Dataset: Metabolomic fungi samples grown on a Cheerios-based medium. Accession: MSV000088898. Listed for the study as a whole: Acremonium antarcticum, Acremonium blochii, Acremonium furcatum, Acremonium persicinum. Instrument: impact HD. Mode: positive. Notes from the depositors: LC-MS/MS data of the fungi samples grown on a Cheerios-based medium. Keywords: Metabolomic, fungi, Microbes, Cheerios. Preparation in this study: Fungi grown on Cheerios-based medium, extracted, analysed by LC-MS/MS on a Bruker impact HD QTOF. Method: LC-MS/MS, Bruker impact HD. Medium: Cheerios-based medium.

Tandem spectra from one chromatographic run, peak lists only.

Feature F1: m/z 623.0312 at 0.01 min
strong (>30%): 477.9879 540.0052 623.0320
medium (5-30%): 289.9424 331.9564 351.9595 393.9733 413.9766 415.9729 455.9904 475.9936 541.0081 558.0164
weak (<5%): 290.9296 353.9591 395.9629 457.9866 559.0194

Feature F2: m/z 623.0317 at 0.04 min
strong (>30%): 540.0067 623.0316
medium (5-30%): 331.9512 393.9720 413.9782 415.9757 455.9873 475.9937 477.9907 541.0076 558.0142
weak (<5%): 125.9927 269.9395 289.9448 291.9428 329.9593 457.9778 478.9920

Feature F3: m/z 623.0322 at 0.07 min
strong (>30%): 540.0063 623.0324
medium (5-30%): 331.9551 351.9654 353.9596 393.9722 413.9777 415.9720 455.9907 457.9841 475.9943 477.9898 541.0083 558.0146
weak (<5%): 125.9914 289.9501 291.9404 333.9537

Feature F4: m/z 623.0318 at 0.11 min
strong (>30%): 540.0052 623.0328
medium (5-30%): 331.9533 333.9508 351.9586 353.9582 393.9734 413.9791 415.9703 455.9871 475.9917 477.9905 541.0092 558.0143
weak (<5%): 125.9925 391.9740 395.9732 559.0202

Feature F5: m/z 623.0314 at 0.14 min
strong (>30%): 540.0063 623.0320
medium (5-30%): 331.9541 351.9642 393.9717 413.9762 415.9709 455.9893 457.9848 475.9955 477.9906 541.0082 558.0204
weak (<5%): 269.9381 289.9449 391.9769 478.9843 559.0154

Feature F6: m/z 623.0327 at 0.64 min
strong (>30%): 477.9910 540.0057 623.0318
medium (5-30%): 125.9913 269.9394 289.9458 331.9542 351.9594 373.9639 393.9687 413.9757 415.9730 455.9925 457.9823 475.9915 541.0095 558.0151 559.0195

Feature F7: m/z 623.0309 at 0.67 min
strong (>30%): 477.9917 540.0078 558.0160 623.0345
medium (5-30%): 125.9912 289.9430 331.9549 351.9586 353.9599 393.9727 413.9791 415.9709 455.9871 457.9848 475.9919 541.0088
weak (<5%): 269.9381 478.9891

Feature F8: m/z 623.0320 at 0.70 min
strong (>30%): 477.9917 540.0050 623.0322
medium (5-30%): 289.9470 331.9548 351.9617 393.9707 413.9757 415.9745 455.9874 457.9788 475.9945 541.0092 558.0179 559.0249
weak (<5%): 292.9250 354.9386 478.9936

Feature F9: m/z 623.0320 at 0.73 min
strong (>30%): 540.0056 623.0314
medium (5-30%): 331.9547 351.9592 393.9728 413.9769 415.9713 455.9879 475.9932 477.9937 478.9825 541.0104 558.0178
weak (<5%): 287.9447 289.9418 373.9601 433.9854 457.9811

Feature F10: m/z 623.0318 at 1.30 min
strong (>30%): 477.9902 540.0058 558.0161 623.0325
medium (5-30%): 291.9405 331.9519 351.9598 393.9710 413.9771 415.9714 455.9873 475.9930 541.0082 559.0154
weak (<5%): 289.9457 290.9280 353.9585 457.9860

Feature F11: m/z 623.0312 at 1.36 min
strong (>30%): 540.0048 623.0326
medium (5-30%): 289.9456 331.9542 351.9603 393.9686 413.9771 415.9726 455.9884 457.9813 475.9949 477.9899 541.0070 558.0142
weak (<5%): 125.9903 311.9483 353.9551 395.9647

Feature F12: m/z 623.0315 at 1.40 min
strong (>30%): 477.9890 540.0036 623.0300
medium (5-30%): 290.9263 331.9542 351.9572 393.9708 413.9772 415.9738 455.9884 475.9942 541.0052 558.0147
weak (<5%): 289.9463 291.9364 391.9720 395.9673 478.9847

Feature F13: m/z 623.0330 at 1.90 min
strong (>30%): 477.9884 540.0067 558.0165 623.0325
medium (5-30%): 329.9604 331.9557 351.9607 353.9567 393.9697 413.9743 415.9721 455.9865 475.9956 541.0081
weak (<5%): 274.9344 291.9407 352.9514 373.9650

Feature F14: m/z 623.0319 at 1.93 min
strong (>30%): 540.0059 558.0172 623.0315
medium (5-30%): 289.9472 331.9526 351.9562 353.9553 393.9717 413.9775 415.9723 455.9866 457.9837 475.9928 477.9898 541.0099
weak (<5%): 267.9445 333.9492 373.9627

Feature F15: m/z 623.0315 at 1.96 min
strong (>30%): 540.0062 623.0314
medium (5-30%): 289.9428 290.9288 291.9384 331.9548 351.9607 353.9576 393.9706 413.9781 415.9710 455.9879 475.9952 477.9877 478.9896 541.0088 558.0172
weak (<5%): 395.9685

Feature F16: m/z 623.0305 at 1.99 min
strong (>30%): 540.0073 623.0334
medium (5-30%): 287.9497 331.9550 351.9635 393.9718 395.9637 413.9783 415.9756 455.9870 457.9810 475.9933 477.9887 478.9923 541.0106 558.0157
weak (<5%): 352.9461 559.0221

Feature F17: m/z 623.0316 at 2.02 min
strong (>30%): 477.9889 540.0068 623.0314
medium (5-30%): 331.9518 351.9632 393.9720 413.9781 415.9753 455.9878 457.9851 475.9938 541.0085 558.0176
weak (<5%): 289.9438 290.9261 373.9636 559.0198 602.0234

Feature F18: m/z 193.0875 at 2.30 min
strong (>30%): 120.0448 162.0556
medium (5-30%): 92.0503 144.0427 162.0914 163.0631
weak (<5%): 112.9493 136.9568

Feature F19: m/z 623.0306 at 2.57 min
strong (>30%): 540.0063 623.0325
medium (5-30%): 331.9571 351.9604 393.9700 395.9666 413.9767 415.9695 455.9883 475.9944 477.9888 541.0097 558.0159
weak (<5%): 289.9421 329.9623 333.9522 416.9621 559.0129

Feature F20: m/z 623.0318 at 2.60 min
strong (>30%): 477.9893 540.0055 623.0327
medium (5-30%): 289.9438 331.9537 351.9624 393.9721 413.9774 415.9739 455.9869 475.9959 541.0082 558.0177
weak (<5%): 290.9283 329.9590 352.9581 395.9671

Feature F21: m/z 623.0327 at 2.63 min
strong (>30%): 477.9881 540.0048 558.0130 623.0288
medium (5-30%): 289.9421 331.9591 351.9625 377.1938 393.9741 395.9694 413.9757 415.9728 416.9548 455.9857 475.9950 541.0062
weak (<5%): 290.9285 457.9815

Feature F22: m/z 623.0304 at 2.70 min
strong (>30%): 540.0062 558.0163 623.0335
medium (5-30%): 289.9438 331.9563 351.9620 393.9692 413.9821 415.9737 455.9861 475.9931 477.9915 478.9921 541.0111
weak (<5%): 290.9267 457.9825

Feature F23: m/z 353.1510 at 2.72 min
strong (>30%): 226.1231
medium (5-30%): 196.0765 210.0916 211.0985 227.1263
weak (<5%): 184.0767 197.0807

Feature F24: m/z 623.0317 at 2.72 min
strong (>30%): 477.9889 540.0079 558.0167 623.0320
medium (5-30%): 331.9537 351.9601 393.9707 413.9762 415.9753 455.9895 475.9927 541.0081
weak (<5%): 274.9303 353.9617 478.9779

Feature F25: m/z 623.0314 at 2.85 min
strong (>30%): 477.9897 540.0057 558.0159 623.0331
medium (5-30%): 289.9427 291.9367 292.9265 331.9562 353.9559 393.9721 413.9762 415.9748 455.9881 475.9941 541.0073
weak (<5%): 269.9390 351.9633 411.9828

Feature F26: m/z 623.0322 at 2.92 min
strong (>30%): 540.0070 623.0329
medium (5-30%): 331.9537 351.9639 375.1787 393.9681 413.9754 415.9752 455.9911 475.9939 477.9884 478.9818 541.0067 558.0151
weak (<5%): 289.9412 290.9268 333.9525 457.9821

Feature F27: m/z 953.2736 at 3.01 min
strong (>30%): 276.0642
medium (5-30%): 254.0819 277.0677 333.0862 334.0887 400.0948 563.1117
weak (<5%): 294.0750 311.1060

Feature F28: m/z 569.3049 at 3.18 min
strong (>30%): 296.1476
medium (5-30%): 182.0794 283.1198 284.1225 297.1510
weak (<5%): 285.1242

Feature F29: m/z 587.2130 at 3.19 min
strong (>30%): 305.1005
medium (5-30%): 114.0906 160.0989 177.0669 283.1196 284.1219 296.1493 306.1061 313.1605 343.1494
weak (<5%): 118.0868 123.0403 146.0261 254.0808 297.1412 307.1124 309.1660

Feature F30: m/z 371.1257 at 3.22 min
strong (>30%): 146.0245 191.0708
medium (5-30%): 147.0276 153.0904 158.0594 169.0870 177.0664 192.0748 226.1222 252.0683 254.0851 280.0603
weak (<5%): 95.0869 123.0817 138.0651 177.0965 209.0829 283.1120

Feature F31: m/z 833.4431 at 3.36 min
strong (>30%): 219.1499 247.1451 281.1505 346.2133 527.2870
medium (5-30%): 120.0813 182.0816 199.1446 220.1524 248.1483 282.1539 347.2162 380.2193 528.2895
weak (<5%): 72.0820 301.1924 529.2936

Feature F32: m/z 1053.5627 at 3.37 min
strong (>30%): 247.1442 281.1510 346.2135 527.2864 528.2903
medium (5-30%): 219.1499 248.1465 282.1523 347.2186 529.2908
weak (<5%): 72.0816 182.0834 199.1460 220.1503 235.1444 301.1968 380.2259

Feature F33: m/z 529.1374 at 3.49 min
strong (>30%): 146.0243 177.0665 276.0647 295.1088
medium (5-30%): 120.0449 208.0759 236.0709 254.0827 264.0678 277.0673
weak (<5%): 132.0443 210.0911 238.0872 239.1193

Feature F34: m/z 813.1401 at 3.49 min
strong (>30%): 254.0814 560.0667 561.0721
medium (5-30%): 255.0832 515.1176 516.1198 547.1356 548.1394 559.0797 562.0735
weak (<5%): 177.0680 558.0753 578.0767

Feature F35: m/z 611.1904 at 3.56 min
strong (>30%): 260.0691 321.1218
medium (5-30%): 261.0724
weak (<5%): 278.0799 317.0904

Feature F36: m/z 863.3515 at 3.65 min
strong (>30%): 303.1116
medium (5-30%): 199.1450 205.0974 281.1308 304.1141 304.1668 403.2347
weak (<5%): 177.1040 247.1449 305.1718 327.1186 380.2175 440.1633 527.2899

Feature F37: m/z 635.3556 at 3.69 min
strong (>30%): 327.1672 329.1741
medium (5-30%): 201.1279 281.1279 328.1690 330.1759 331.1859
weak (<5%): 123.0428 177.0644 183.1188 209.0781 295.1102

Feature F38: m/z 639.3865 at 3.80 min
strong (>30%): 331.1887
medium (5-30%): 329.1730 330.1775 332.1923 337.1887 353.2291 363.2168
weak (<5%): 209.0780 247.1457 273.1869 323.1490 333.1987

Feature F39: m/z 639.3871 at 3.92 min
strong (>30%): 331.1891
medium (5-30%): 329.1711 332.1910
weak (<5%): 330.1779 333.1966

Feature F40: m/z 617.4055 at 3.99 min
strong (>30%): 238.0872
medium (5-30%): 189.1645 239.0908 273.1855 560.1083
weak (<5%): 240.0929 531.1250 535.1174 540.0069 561.1069

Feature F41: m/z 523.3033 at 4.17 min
strong (>30%): 238.0874
medium (5-30%): 159.1176 185.1333 211.1493 219.1024 229.1611 239.0916
weak (<5%): 155.0850 169.0986 177.0907 235.1492

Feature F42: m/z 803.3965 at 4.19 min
strong (>30%): 413.1946
medium (5-30%): 311.1626 414.1981
weak (<5%): 415.2003

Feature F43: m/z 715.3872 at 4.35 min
strong (>30%): 369.1884 427.2107 428.2135
medium (5-30%): 311.1609 313.1784 370.1932 429.2139
weak (<5%): 185.1331 312.1685

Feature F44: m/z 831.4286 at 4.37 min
strong (>30%): 427.2101
medium (5-30%): 311.1627 428.2140
weak (<5%): 429.2163 431.2413

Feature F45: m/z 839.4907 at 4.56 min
strong (>30%): 431.2414
medium (5-30%): 329.1733 429.2256 430.2292 432.2449
weak (<5%): 313.1786 433.2477

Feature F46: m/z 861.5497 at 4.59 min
strong (>30%): 431.2799
medium (5-30%): 189.1642 211.0972 229.1958 371.2596 381.2435 399.2524 413.2693 414.2724 432.2837
weak (<5%): 207.1750 225.1133 251.1293 277.1441 433.2874

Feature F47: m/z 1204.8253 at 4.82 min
strong (>30%): 1204.8229
medium (5-30%): 222.1492 631.4044 649.4170 650.4178 762.4982 875.5798
weak (<5%): 245.1974 306.2799 435.2818 546.3553 564.3625 632.4120 763.5064 876.5852 960.6351 961.6394 1045.6843

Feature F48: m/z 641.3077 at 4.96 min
strong (>30%): 146.0244 177.0666 280.0608
medium (5-30%): 147.0272 178.0697 236.0717 252.0672 264.0665 281.0649 295.1092 445.2578
weak (<5%): 224.0743 238.0874 253.0687 311.1022

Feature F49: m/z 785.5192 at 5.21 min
strong (>30%): 189.1645 273.1858
medium (5-30%): 147.1170 184.0738 187.1488 190.1679 213.1647 231.1742 237.1637 255.1748 274.1891 291.1961 292.1989 393.2651 415.2466
weak (<5%): 145.1021 203.1800 227.1794

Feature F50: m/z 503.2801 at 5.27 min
strong (>30%): 109.0656 123.0410 123.0816 131.0868 159.1155 197.0781 201.1289 209.1331 237.1075 239.1802 255.1151 279.1783 281.1902 311.1992 317.2116 335.1991 364.2055 501.3260

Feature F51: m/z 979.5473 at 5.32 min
strong (>30%): 334.1770 346.1774 360.1925 445.2455 542.2978 638.3882
medium (5-30%): 199.1083 259.1436 318.1812 335.1808 397.2453 446.2488 516.2820 539.3211 543.2999 639.3901 756.4276 841.4807

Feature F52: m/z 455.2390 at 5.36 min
strong (>30%): 293.1524 395.2204
medium (5-30%): 294.1538 353.1767 396.2232 455.2417
weak (<5%): 121.1003 123.0412 130.0670 137.0577 159.1163

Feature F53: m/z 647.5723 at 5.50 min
strong (>30%): 324.2913 431.2411
medium (5-30%): 95.0862 306.2784 307.2638 323.1494 325.1608 325.2946 329.1701 346.2722 347.1867 432.2446 645.4337
weak (<5%): 109.1022 123.0414 245.2264 255.1197 263.2395

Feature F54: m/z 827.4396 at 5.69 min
strong (>30%): 425.2158
medium (5-30%): 123.0435 251.1248 365.1966 397.2346 426.2215 453.2087 455.2243
weak (<5%): 137.0568 169.0863 237.1138 253.1034 267.1218 273.1886 381.1875 427.2231

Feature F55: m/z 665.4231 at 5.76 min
strong (>30%): 367.1745 369.1897 665.4236
medium (5-30%): 123.0414 181.0847 197.0795 201.1271 279.1936 309.1335 319.2240 320.2308 321.2409 323.1804 349.1646 351.1832 370.1949 388.2454 663.4645

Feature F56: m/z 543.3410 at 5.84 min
strong (>30%): 407.2419 543.3417
medium (5-30%): 123.0802 137.0554 181.0829 195.1012 197.0706 209.0800 211.0965 223.0966 295.1573 408.2410 487.2754
weak (<5%): 109.0657 121.0627 123.0431 293.1743 528.4843

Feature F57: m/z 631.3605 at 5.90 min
strong (>30%): 311.1631 413.2305 631.3607
medium (5-30%): 312.1665 414.2339 415.2372
weak (<5%): 353.2310 529.2913 629.4351

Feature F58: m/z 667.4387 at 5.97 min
strong (>30%): 369.1892 667.4376
medium (5-30%): 123.0412 181.0849 195.1017 209.0795 321.2394 322.2442 323.1856 339.2519 351.1785 370.1929 371.1894 649.4343
weak (<5%): 137.0582 329.1615 352.1800 407.2405

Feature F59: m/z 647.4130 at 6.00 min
strong (>30%): 319.2255 349.1631 351.1788 647.4152
medium (5-30%): 197.0780 226.1237 320.2284 321.2393 350.1700 352.1816 369.1891 645.4226
weak (<5%): 193.0826 193.1222 195.0983 329.1591 353.1813 370.1924

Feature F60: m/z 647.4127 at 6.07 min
strong (>30%): 319.2260 351.1783 647.4122
medium (5-30%): 123.0419 137.0575 195.0654 197.0795 226.1250 237.1108 255.1207 269.0672 295.1169 320.2241 329.1562 341.1267 352.1830 369.1873 626.4828
